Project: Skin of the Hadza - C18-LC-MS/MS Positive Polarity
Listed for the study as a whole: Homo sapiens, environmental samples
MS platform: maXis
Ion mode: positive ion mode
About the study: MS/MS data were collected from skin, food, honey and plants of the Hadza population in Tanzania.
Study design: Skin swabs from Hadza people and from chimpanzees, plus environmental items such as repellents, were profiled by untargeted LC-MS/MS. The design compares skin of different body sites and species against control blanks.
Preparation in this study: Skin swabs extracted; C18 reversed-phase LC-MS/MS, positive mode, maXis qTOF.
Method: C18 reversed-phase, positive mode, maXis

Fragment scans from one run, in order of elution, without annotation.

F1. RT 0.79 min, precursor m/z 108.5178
Mass	Abundance
86.006	60
96.013	51
97.513	54
98.012	53
98.513	100

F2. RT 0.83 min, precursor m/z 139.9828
Mass	Abundance
80.945	8
82.028	12
84.042	7
95.086	9
95.972	2
97.988	2
98.955	17
98.985	8
99.958	8
106.971	8
116.968	28
118.030	9
118.972	4
121.030	10
121.979	14
123.044	11
126.963	8
139.983	100

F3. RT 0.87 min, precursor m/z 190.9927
Mass	Abundance
119.049	45
124.034	19
125.983	36
130.087	18
137.948	24
139.982	36
141.979	17
143.974	22
143.999	17
149.965	47
150.022	16
150.963	16
162.003	17
166.983	18
167.977	100
168.026	20
172.963	20
190.995	32

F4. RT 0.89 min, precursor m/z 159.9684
Mass	Abundance
90.948	54
97.972	35
98.969	31
107.084	43
114.091	27
115.976	40
117.047	30
117.976	36
119.973	25
132.051	38
141.958	59
142.964	50
144.014	15
159.968	100

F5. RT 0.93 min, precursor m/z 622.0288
Mass	Abundance
167.933	27
233.077	26
296.934	30
311.944	30
378.909	30
381.863	42
382.330	29
382.905	27
393.971	29
420.781	34
448.473	35
455.982	30
524.908	35
531.194	35
542.008	32
612.987	27
613.799	33
622.029	100

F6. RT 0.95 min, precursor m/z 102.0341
Mass	Abundance
79.018	72
84.959	37
84.998	19
88.005	19
88.022	100
88.089	2
91.020	23
97.028	55
99.131	21
100.033	24

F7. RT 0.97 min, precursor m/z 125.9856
Mass	Abundance
83.064	57
84.960	99
102.026	52
102.971	100
108.956	55
109.101	81
110.978	56
115.019	52
116.959	43

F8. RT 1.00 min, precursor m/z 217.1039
Mass	Abundance
101.952	36
115.977	23
125.988	23
154.941	27
157.030	25
157.925	20
158.080	24
171.995	23
174.988	21
176.932	27
186.925	23
191.011	29
192.948	26
194.945	61
194.977	46
199.040	33
207.905	30
217.103	100

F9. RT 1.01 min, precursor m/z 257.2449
Mass	Abundance
127.144	100
133.083	89
159.002	65
181.052	68
186.089	73
197.163	42
198.001	68
198.040	58
215.960	68
218.060	48
220.223	8
230.200	76
236.177	87
239.145	89
242.972	23

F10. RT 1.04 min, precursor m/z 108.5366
Mass	Abundance
78.001	100
87.002	73
97.028	77
100.066	47

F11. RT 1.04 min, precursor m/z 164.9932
Mass	Abundance
82.027	47
93.068	74
104.945	56
107.125	24
115.974	62
119.982	62
122.969	84
124.089	100
125.983	82
134.936	65
135.940	53
136.950	38
137.986	60
141.031	91
142.015	26
142.966	75
149.948	40
149.975	59

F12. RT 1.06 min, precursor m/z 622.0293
Mass	Abundance
229.927	13
248.918	8
254.098	11
288.940	13
291.936	11
295.192	9
309.955	8
413.978	13
457.978	9
465.957	9
500.798	12
508.439	10
512.928	13
526.028	10
526.083	12
540.009	11
569.541	10
622.026	100

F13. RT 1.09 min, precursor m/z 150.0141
Mass	Abundance
84.960	85
88.012	36
89.056	47
90.898	11
108.078	38
128.020	61
131.999	57
132.149	16
133.979	46
138.044	55
140.067	31
144.980	36
150.015	100

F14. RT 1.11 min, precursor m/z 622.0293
Mass	Abundance
164.958	27
224.930	28
229.931	19
245.936	28
250.911	23
267.941	21
273.950	24
289.947	20
290.935	21
329.951	26
351.948	22
393.981	20
415.974	23
416.716	24
492.848	27
508.167	25
552.734	20
622.028	100

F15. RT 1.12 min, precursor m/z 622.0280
Mass	Abundance
186.963	15
206.974	18
214.994	18
226.923	17
250.917	23
269.938	16
329.953	23
360.975	17
394.973	16
509.997	15
514.541	16
524.288	14
531.505	20
537.425	18
540.001	23
546.516	15
557.995	23
622.029	100

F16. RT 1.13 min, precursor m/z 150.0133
Mass	Abundance
102.986	4
109.971	48
117.017	55
128.018	48
132.005	100

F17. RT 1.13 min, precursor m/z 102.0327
Mass	Abundance
79.017	72
79.052	2
79.087	7
84.961	18
88.022	100
91.028	19
97.031	12
100.032	16

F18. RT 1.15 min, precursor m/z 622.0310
Mass	Abundance
207.928	19
269.935	13
271.923	13
274.931	12
332.860	12
347.965	11
387.064	11
393.976	11
396.002	12
399.471	15
407.727	12
434.902	11
456.986	12
477.995	13
527.914	14
544.719	16
558.019	13
622.029	100

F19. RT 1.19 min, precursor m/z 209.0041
Mass	Abundance
90.996	9
93.071	41
97.991	43
100.879	5
125.987	49
130.984	38
149.969	48
154.912	41
167.025	62
167.977	43
177.965	23
181.952	48
182.914	42
185.989	100
186.979	64
189.123	67
205.037	37
207.006	39

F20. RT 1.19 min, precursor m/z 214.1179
Mass	Abundance
84.964	59
123.040	61
125.026	94
125.997	56
131.928	89
131.976	69
141.982	99
142.091	62
143.994	100
162.004	42
166.987	82
177.965	69
184.091	100
184.971	76
187.925	54
194.944	55
202.130	97

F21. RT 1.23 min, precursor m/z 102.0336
Mass	Abundance
75.071	4
79.019	27
79.087	2
79.103	3
82.026	13
85.939	5
88.025	100
89.026	16
92.122	3
92.890	4
97.028	68
98.000	3
100.120	6

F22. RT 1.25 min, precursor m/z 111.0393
Mass	Abundance
79.019	100
84.958	32
87.002	57
88.022	59
95.974	58
97.027	52
99.012	56
100.014	38
102.006	60
106.032	60
109.034	93
111.043	55

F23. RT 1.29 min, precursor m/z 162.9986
Mass	Abundance
89.051	4
117.131	4
120.154	4
121.974	40
125.986	42
126.987	55
138.009	36
138.986	59
139.983	48
140.032	53
140.980	35
144.077	51
144.980	39
145.098	100
146.031	63
149.976	26

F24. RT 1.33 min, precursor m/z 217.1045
Mass	Abundance
84.961	26
128.845	28
158.000	23
159.973	24
160.066	19
176.930	35
177.027	36
179.925	21
180.945	33
181.012	24
182.099	35
186.931	21
194.943	42
194.980	28
197.993	21
212.958	22
215.032	32
217.103	100

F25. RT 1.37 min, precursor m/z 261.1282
Mass	Abundance
99.046	87
101.986	83
116.004	93
121.023	72
139.036	86
143.999	100
157.017	7
177.188	7
179.986	85
189.897	97
198.107	92
199.099	39
203.031	99
205.122	69
219.065	24
226.872	65
240.003	85
242.065	65

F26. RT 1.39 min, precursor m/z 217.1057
Mass	Abundance
87.043	22
97.988	19
125.986	22
133.929	20
135.931	24
148.998	20
165.009	22
170.006	22
176.929	22
176.950	18
177.936	25
177.978	30
191.011	22
192.951	25
194.941	37
212.952	22
213.949	22
217.107	100

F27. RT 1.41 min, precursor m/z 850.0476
Mass	Abundance
245.944	10
250.904	10
319.934	22
462.668	10
523.947	11
536.744	10
543.958	13
549.295	9
563.979	10
579.172	13
628.979	11
635.984	13
655.962	11
682.642	11
807.997	100
809.004	24
810.013	11
850.041	35

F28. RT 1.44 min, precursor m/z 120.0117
Mass	Abundance
84.960	34
97.029	52
102.968	37
106.032	35
107.028	29
116.004	33
120.011	100

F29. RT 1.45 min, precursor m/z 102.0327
Mass	Abundance
84.950	60
88.021	100
88.042	15
92.106	12
97.028	35

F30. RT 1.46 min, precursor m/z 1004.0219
Mass	Abundance
345.928	16
368.447	12
491.918	16
631.724	18
664.074	20
756.684	17
771.787	15
781.228	14
797.084	16
814.727	13
817.635	13
860.310	13
891.453	17
943.985	100
944.126	13
944.971	58
945.611	14
946.033	13
